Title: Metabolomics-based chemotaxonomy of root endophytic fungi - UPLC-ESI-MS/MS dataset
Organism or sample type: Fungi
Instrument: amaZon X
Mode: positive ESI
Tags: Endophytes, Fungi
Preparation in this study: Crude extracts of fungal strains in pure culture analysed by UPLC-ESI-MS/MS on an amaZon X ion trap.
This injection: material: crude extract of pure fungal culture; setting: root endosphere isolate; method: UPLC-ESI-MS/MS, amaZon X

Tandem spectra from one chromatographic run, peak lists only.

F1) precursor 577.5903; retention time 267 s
MAJOR [30-100%]: 177.1102; 195.1721; 239.0762; 283.0879; 327.1984; 339.1218; 383.3195; 471.1616; 489.2397; 533.2294

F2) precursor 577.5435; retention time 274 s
MAJOR [30-100%]: 177.0640; 215.0691; 239.2087; 251.0378; 489.2600; 533.3517; 558.0127; 558.8788; 560.2180; 561.1963

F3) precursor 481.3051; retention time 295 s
MAJOR [30-100%]: 302.0596; 303.0429; 319.0876; 320.0196; 445.0359
MODERATE [10-30%]: 301.0284; 304.0221; 462.1772; 463.0587; 464.1670

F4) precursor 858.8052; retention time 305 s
MAJOR [30-100%]: 841.3785; 842.4359
MODERATE [10-30%]: 820.9861; 841.5612
MINOR [0-10%]: 327.2859; 795.1304; 839.2233; 840.5141; 840.7726; 842.0354

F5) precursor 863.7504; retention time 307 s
MAJOR [30-100%]: 667.8979; 702.7094; 716.3928; 718.5186; 776.4282; 798.9227; 800.1048; 843.3553; 844.1915; 854.0532

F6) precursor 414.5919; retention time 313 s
MAJOR [30-100%]: 197.1443; 343.2344; 396.2883; 398.2869
MODERATE [10-30%]: 166.0369; 169.0800; 344.2865; 397.1508; 399.0109; 399.3029

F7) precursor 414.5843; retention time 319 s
MAJOR [30-100%]: 396.2629; 398.2705
MODERATE [10-30%]: 157.0623; 271.0978; 324.0464; 343.3109; 355.1472; 370.0092; 397.1925; 399.3890

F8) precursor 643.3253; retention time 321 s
MAJOR [30-100%]: 398.2059; 599.2371; 600.2750; 607.2319; 607.8677; 624.2593; 624.8709; 625.3300; 633.7576
MODERATE [10-30%]: 379.3011

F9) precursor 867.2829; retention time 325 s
MAJOR [30-100%]: 412.2928; 720.4189; 721.3981; 722.4003
MODERATE [10-30%]: 380.2651; 414.3460; 723.4194; 850.4371
MINOR [0-10%]: 413.3586; 576.3163

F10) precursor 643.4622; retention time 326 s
MAJOR [30-100%]: 325.0248; 343.0225; 384.9905; 411.1861; 595.9092; 599.1903; 624.0688; 625.1763; 626.2272
MODERATE [10-30%]: 467.0531

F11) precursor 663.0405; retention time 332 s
MAJOR [30-100%]: 341.0060; 343.0049
MODERATE [10-30%]: 342.0332; 344.0582
MINOR [0-10%]: 345.0896; 346.0498; 617.1431

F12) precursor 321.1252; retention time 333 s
MAJOR [30-100%]: 301.0150
MODERATE [10-30%]: 261.0687; 302.0058
MINOR [0-10%]: 262.0681; 263.0149; 272.0597; 273.0214; 277.0159; 303.0619; 303.9797

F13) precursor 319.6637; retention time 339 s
MAJOR [30-100%]: 300.9901
MODERATE [10-30%]: 261.0256; 301.9897; 303.9670
MINOR [0-10%]: 262.9741; 271.9793; 273.0327; 276.9908; 303.0889; 304.9782

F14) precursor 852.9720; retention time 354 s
MAJOR [30-100%]: 706.3612; 707.4282
MODERATE [10-30%]: 398.2919
MINOR [0-10%]: 366.3030; 380.3150; 381.3237; 399.3046; 560.3278; 708.4699; 748.4095

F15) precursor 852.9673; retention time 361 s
MAJOR [30-100%]: 706.4354; 707.3978
MODERATE [10-30%]: 398.3331; 708.4183
MINOR [0-10%]: 380.3595; 399.3311; 560.4411; 706.8644; 850.4856

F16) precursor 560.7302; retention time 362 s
MAJOR [30-100%]: 398.3305
MODERATE [10-30%]: 399.3508; 542.3569
MINOR [0-10%]: 366.3565; 367.3137; 380.3470; 381.3549; 400.2764; 520.1466; 543.3572

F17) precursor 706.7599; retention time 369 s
MAJOR [30-100%]: 398.3327; 560.3506; 561.3412
MINOR [0-10%]: 380.3145; 399.3340; 562.3514; 688.3340; 688.9256; 689.9524; 704.3293

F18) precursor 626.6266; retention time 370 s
MAJOR [30-100%]: 494.2765; 608.3317
MODERATE [10-30%]: 298.1606; 381.1517; 382.2161; 383.2561; 399.2627; 512.2891; 513.2106; 609.3047

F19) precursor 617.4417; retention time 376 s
MAJOR [30-100%]: 547.0726; 575.0508
MODERATE [10-30%]: 548.0547; 576.0248
MINOR [0-10%]: 530.0614; 549.0105; 557.1088; 573.1099; 577.1365; 589.0497

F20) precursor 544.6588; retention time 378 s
MAJOR [30-100%]: 398.3139
MODERATE [10-30%]: 301.0187; 380.3269; 399.2458; 425.1663; 483.2295; 525.0038; 526.2461; 528.2023; 529.0769

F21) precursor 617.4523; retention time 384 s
MAJOR [30-100%]: 547.0944; 575.0603; 575.9990
MODERATE [10-30%]: 548.0883
MINOR [0-10%]: 549.0875; 557.0005; 577.0143; 589.0161; 599.0367; 600.0175

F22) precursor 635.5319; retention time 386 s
MAJOR [30-100%]: 301.0481; 491.0308; 519.0506; 549.0256; 574.9988; 617.0088
MODERATE [10-30%]: 531.0558; 533.0093; 592.9919; 619.2808

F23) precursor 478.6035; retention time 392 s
MAJOR [30-100%]: 380.3151; 398.3151
MODERATE [10-30%]: 381.2903; 399.3140
MINOR [0-10%]: 382.2717; 400.3369

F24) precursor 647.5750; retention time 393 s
MAJOR [30-100%]: 603.2803; 629.2875
MODERATE [10-30%]: 557.2913; 585.2751; 601.3361; 604.2644; 605.2967; 619.2852; 630.3145
MINOR [0-10%]: 611.2860

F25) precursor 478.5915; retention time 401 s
MAJOR [30-100%]: 380.2875; 398.2946
MODERATE [10-30%]: 381.2839; 399.2781
MINOR [0-10%]: 363.0353; 379.2413; 382.3166; 400.2396; 459.1639; 461.0617

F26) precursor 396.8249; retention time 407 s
MAJOR [30-100%]: 152.1298; 157.1033; 164.1515; 166.1390; 171.0955
MODERATE [10-30%]: 129.0540; 150.1516; 325.2085; 327.2919; 382.2268

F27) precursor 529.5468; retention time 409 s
MAJOR [30-100%]: 441.2157
MODERATE [10-30%]: 319.0477; 442.2560
MINOR [0-10%]: 285.1044; 301.0370; 443.2854; 487.1718; 505.6913; 511.0985; 513.1156

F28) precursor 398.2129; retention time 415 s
MAJOR [30-100%]: 157.0383; 225.1359; 253.1588; 327.2165; 368.1183
MODERATE [10-30%]: 159.0411; 171.0532; 380.2125; 382.4172; 383.3619

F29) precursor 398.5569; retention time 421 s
MAJOR [30-100%]: 157.1244; 253.1954; 327.2618; 368.0909; 380.2376; 383.3811; 396.3168
MODERATE [10-30%]: 133.0829; 159.1206; 382.2847

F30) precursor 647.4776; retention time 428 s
MAJOR [30-100%]: 603.2477; 604.2714; 629.2928
MODERATE [10-30%]: 500.3677; 557.2992; 585.2495; 601.2859; 619.2835; 630.2740
MINOR [0-10%]: 611.2834
